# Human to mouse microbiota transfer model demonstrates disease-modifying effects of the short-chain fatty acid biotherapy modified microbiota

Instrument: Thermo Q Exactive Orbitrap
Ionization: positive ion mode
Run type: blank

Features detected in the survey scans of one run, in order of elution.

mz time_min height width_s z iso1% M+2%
168.1137 8.33 2.5e5 3 - - -
115.0869 8.33 2.3e5 11 - - -
129.0663 8.33 2.3e5 9 - - -
212.1123 8.33 2.3e5 19 - - -
209.1031 8.33 2.1e5 10 - - -
218.1030 8.33 2.1e5 8 - - -
314.2812 8.33 2.0e5 42 - - -
141.0662 8.33 1.6e5 12 - - -
203.1064 8.33 1.6e5 9 - - -
227.1994 8.33 1.2e5 6 - - -
264.1460 8.33 1.2e5 20 - - -
113.0905 8.33 1.1e5 17 - - -
194.0934 8.33 1.0e5 43 - - -
201.1126 8.33 9.0e4 7 - - -
168.0667 8.33 8.6e4 5 - - -
297.1448 8.34 1.3e5 43 - - -
800.8128 8.34 1.1e5 6 - - -
238.1809 8.34 8.4e4 12 - - -
340.3162 8.36 1.2e5 7 - - -
227.1526 8.36 9.5e4 7 - - -
151.0978 8.39 3.6e5 4 - - -
146.0929 8.39 3.6e5 7 - - -
145.0976 8.39 3.0e5 5 - - -
114.0664 8.39 2.9e5 7 - - -
156.0771 8.39 2.9e5 4 - - -
164.0928 8.39 2.6e5 5 - - -
172.1087 8.39 2.6e5 6 - - -
88.0758 8.39 2.5e5 51 - - -
340.2266 8.39 2.0e5 10 - - -
188.0930 8.39 2.0e5 9 - - -
114.0552 8.39 1.9e5 18 - - -
100.0395 8.39 1.7e5 6 - - -
99.0555 8.39 1.7e5 5 - - -
229.1194 8.39 1.6e5 6 - - -
195.0885 8.39 1.5e5 3 - - -
215.1041 8.39 1.4e5 6 - - -
226.1295 8.39 1.4e5 8 - - -
182.1034 8.39 1.3e5 16 - - -
158.1181 8.39 1.2e5 20 - - -
304.2487 8.39 1.2e5 45 - - -
109.0763 8.39 1.1e5 13 - - -
179.1294 8.39 1.0e5 9 - - -
613.4179 8.39 9.7e4 18 - - -
236.1139 8.39 9.7e4 13 - - -
256.1774 8.39 9.2e4 14 - - -
221.1162 8.39 9.0e4 6 - - -
219.1749 8.39 8.6e4 29 - - -
115.9644 8.40 3.7e5 3 - - -
241.1552 8.40 2.4e5 64 - - -
216.1244 8.40 1.7e5 16 - - -
188.1036 8.40 1.3e5 20 - - -
244.1301 8.40 1.2e5 30 - - -
166.1082 8.40 1.0e5 15 - - -
86.0601 8.40 1.0e5 29 - - -
236.0924 8.40 9.9e4 17 - - -
209.1398 8.40 9.8e4 40 - - -
332.1866 8.40 9.3e4 14 - - -
163.1334 8.43 1.5e5 17 - - -
229.1553 8.43 1.1e5 13 - - -
340.7190 8.45 1.1e5 19 - - -
498.3424 8.47 1.1e5 6 - - -
292.9092 8.47 9.0e4 19 - - -
100.1123 8.48 2.2e5 34 - - -
208.9391 8.48 1.2e5 27 - - -
340.2044 8.48 1.1e5 19 - - -
440.8307 8.48 9.4e4 18 - - -
144.1751 8.50 1.5e5 45 - - -
340.3267 8.50 1.5e5 13 - - -
496.3005 8.50 1.4e5 72 - - -
197.1292 8.50 8.8e4 45 - - -
226.9051 8.51 1.3e5 63 - - -
319.8960 8.51 1.2e5 42 - - -
315.1826 8.51 1.0e5 44 - - -
209.1397 8.53 8.5e4 8 - - -
358.8957 8.53 8.3e4 7 - - -
212.1121 8.54 1.4e5 15 - - -
182.0818 8.54 8.4e4 18 - - -
253.9239 8.56 1.4e5 73 - - -
165.0551 8.56 9.6e4 36 - - -
195.0885 8.56 8.4e4 19 - - -
326.2812 8.56 8.2e4 11 - - -
318.1309 8.57 8.6e4 36 - - -
240.1330 8.57 8.6e4 7 - - -
546.7963 8.57 8.4e4 20 - - -
174.1606 8.57 8.2e4 24 - - -
157.1703 8.60 8.2e4 15 - - -
128.1073 8.64 9.2e4 23 - - -
356.8570 8.64 8.4e4 16 - - -
360.1823 8.65 9.6e4 33 - - -
508.8477 8.67 9.1e4 16 - - -
166.9755 8.67 9.0e4 25 - - -
277.7313 8.68 1.5e5 56 - - -
357.2834 8.68 1.0e5 31 - - -
564.8388 8.68 9.9e4 17 - - -
236.0923 8.68 9.8e4 6 - - -
288.1087 8.68 9.5e4 41 - - -
142.1172 8.70 2.0e5 73 - - -
365.2073 8.70 1.5e5 120 - - -
340.1934 8.70 1.1e5 6 - - -
268.1172 8.70 1.1e5 13 - - -
227.1395 8.70 9.8e4 13 - - -
158.9864 8.70 8.6e4 7 - - -
179.1184 8.73 1.6e5 19 - - -
166.0970 8.73 8.4e4 9 - - -
256.1656 8.74 1.2e5 31 - - -
340.1801 8.74 9.4e4 9 - - -
191.1330 8.76 1.5e5 16 - - -
250.1893 8.76 1.0e5 24 - - -
393.3128 8.76 8.8e4 16 - - -
315.1343 8.77 2.6e5 105 - - -
179.1072 8.77 1.2e5 21 - - -
185.1291 8.77 8.9e4 42 - - -
340.3032 8.79 2.3e5 27 - - -
340.2265 8.79 2.0e5 10 - - -
434.0447 8.79 1.5e5 15 - - -
235.9132 8.79 1.5e5 113 - - -
343.1547 8.79 1.1e5 67 - - -
168.0662 8.79 1.1e5 31 - - -
542.8580 8.79 9.2e4 26 - - -
144.1023 8.79 8.9e4 49 - - -
372.0446 8.80 2.0e5 15 - - -
685.9916 8.80 1.1e5 12 - - -
319.1398 8.80 8.9e4 31 - - -
199.1702 8.80 8.9e4 15 - - -
456.0279 8.80 8.6e4 13 - - -
198.1131 8.80 8.5e4 29 - - -
340.3163 8.82 1.3e5 9 - - -
212.1233 8.82 1.3e5 9 - - -
267.1596 8.82 9.5e4 11 - - -
306.0730 8.84 3.7e5 15 - - -
222.1587 8.84 2.2e5 7 - - -
455.1863 8.84 2.1e5 13 - - -
296.0520 8.84 1.4e5 127 - - -
281.1641 8.84 1.0e5 13 - - -
215.1759 8.84 9.6e4 28 - - -
356.8567 8.84 9.0e4 5 - - -
433.2042 8.85 2.1e5 12 - - -
100.1122 8.85 1.9e5 4 - - -
412.0373 8.85 1.4e5 15 - - -
325.1800 8.85 1.1e5 7 - - -
443.2252 8.87 3.3e5 10 - - -
95.0605 8.87 2.5e5 57 - - -
465.2072 8.87 1.5e5 7 - - -
452.3575 8.87 1.2e5 88 - - -
195.0660 8.87 8.3e4 13 - - -
285.1245 8.88 1.4e5 30 - - -
166.9755 8.88 1.1e5 33 - - -
212.1391 8.88 9.1e4 34 - - -
478.0084 8.88 9.0e4 10 - - -
120.1021 8.88 8.9e4 44 - - -
221.1176 8.90 8.6e4 22 - - -
225.1154 8.91 1.9e5 14 - - -
499.3290 8.91 1.5e5 56 - - -
224.1862 8.91 9.9e4 108 - - -
266.1240 8.91 9.3e4 19 - - -
292.9092 8.91 8.6e4 8 - - -
222.1514 8.93 2.1e5 6 - - -
252.1589 8.93 9.9e4 12 - - -
105.0741 8.93 9.0e4 17 - - -
208.9394 8.93 8.5e4 8 - - -
511.2922 8.94 8.8e4 11 - - -
137.0601 8.99 1.5e5 55 - - -
354.1812 8.99 9.3e4 7 - - -
125.0381 8.99 8.5e4 43 - - -
136.0760 8.99 8.2e4 8 - - -
342.2661 9.01 1.2e5 30 - - -
348.2574 9.01 9.8e4 24 - - -
226.1808 9.01 8.4e4 10 - - -
210.1241 9.02 1.2e5 22 - - -
106.0864 9.02 1.0e5 64 - - -
308.5692 9.02 9.0e4 6 - - -
268.1909 9.02 8.8e4 8 - - -
143.0819 9.02 8.4e4 32 - - -
147.9841 9.04 1.1e5 109 - - -
164.0672 9.05 1.1e5 41 - - -
357.2835 9.05 1.1e5 38 - - -
103.0689 9.05 1.0e5 11 - - -
148.0396 9.05 9.1e4 41 - - -
391.2845 9.07 4.2e5 827 - - -
340.3031 9.07 2.7e5 82 - - -
212.1293 9.07 2.3e5 18 - - -
223.1557 9.07 2.3e5 118 - - -
340.2264 9.07 2.0e5 21 - - -
212.0565 9.07 1.2e5 17 - - -
226.9370 9.07 9.6e4 19 - - -
115.0869 9.07 8.3e4 43 - - -
270.1705 9.08 1.3e5 65 - - -
244.1296 9.08 9.3e4 22 - - -
268.1171 9.08 9.3e4 20 - - -
358.8949 9.10 1.1e5 21 - - -
155.1070 9.10 9.1e4 20 - - -
340.2169 9.11 3.1e5 70 - - -
302.5658 9.11 1.5e5 21 - - -
318.1310 9.11 1.0e5 7 - - -
277.1998 9.13 3.9e5 286 - - -
360.1821 9.13 1.1e5 9 - - -
758.8218 9.13 8.3e4 6 - - -
178.0999 9.13 8.3e4 14 - - -
253.1554 9.14 9.8e4 6 - - -
356.8569 9.14 9.6e4 20 - - -
